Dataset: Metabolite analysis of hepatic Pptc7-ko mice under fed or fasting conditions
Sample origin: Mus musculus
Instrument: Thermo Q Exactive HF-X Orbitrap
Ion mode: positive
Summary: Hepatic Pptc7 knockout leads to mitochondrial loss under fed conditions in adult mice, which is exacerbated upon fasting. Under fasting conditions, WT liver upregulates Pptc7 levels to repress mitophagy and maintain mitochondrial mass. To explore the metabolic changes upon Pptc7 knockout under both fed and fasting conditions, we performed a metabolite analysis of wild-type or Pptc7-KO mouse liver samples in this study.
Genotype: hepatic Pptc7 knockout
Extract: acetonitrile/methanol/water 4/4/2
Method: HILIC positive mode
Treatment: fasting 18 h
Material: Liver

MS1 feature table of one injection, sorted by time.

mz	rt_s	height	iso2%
116.1071	116	4.7e5	-
785.4130	116	4.0e5	-
742.5360	116	2.5e6	-
716.5209	116	2.4e6	-
480.2769	116	2.3e6	-
744.5518	116	1.6e6	-
533.3247	116	1.3e6	-
538.2802	116	1.3e6	-
498.2875	116	1.0e6	-
696.4362	116	9.8e5	-
444.3827	116	9.0e5	-
781.4605	116	7.7e5	-
399.7471	116	7.3e5	-
813.5484	116	3.5e5	-
463.2694	116	3.0e5	-
390.7320	116	3.0e5	-
111.0554	117	1.4e6	-
531.3086	117	6.9e5	-
102.0552	117	5.7e5	-
515.2859	117	4.2e5	-
270.0822	118	6.6e5	-
88.0760	119	8.7e5	-
193.1567	119	7.7e5	-
246.1517	119	7.6e5	-
192.3315	119	7.5e5	-
536.2644	119	7.5e5	-
234.0403	119	4.9e5	-
306.2055	119	3.5e5	-
584.3551	119	3.1e5	-
146.1173	119	2.8e5	-
212.0582	120	2.9e6	5
514.2824	120	1.4e6	-
81.0452	120	1.0e6	-
462.2661	120	7.9e5	-
98.0967	120	5.3e5	-
190.1436	120	5.2e5	-
562.3424	120	3.3e5	-
191.9846	120	6.2e5	-
129.0658	120	4.8e5	-
370.2942	120	3.4e5	-
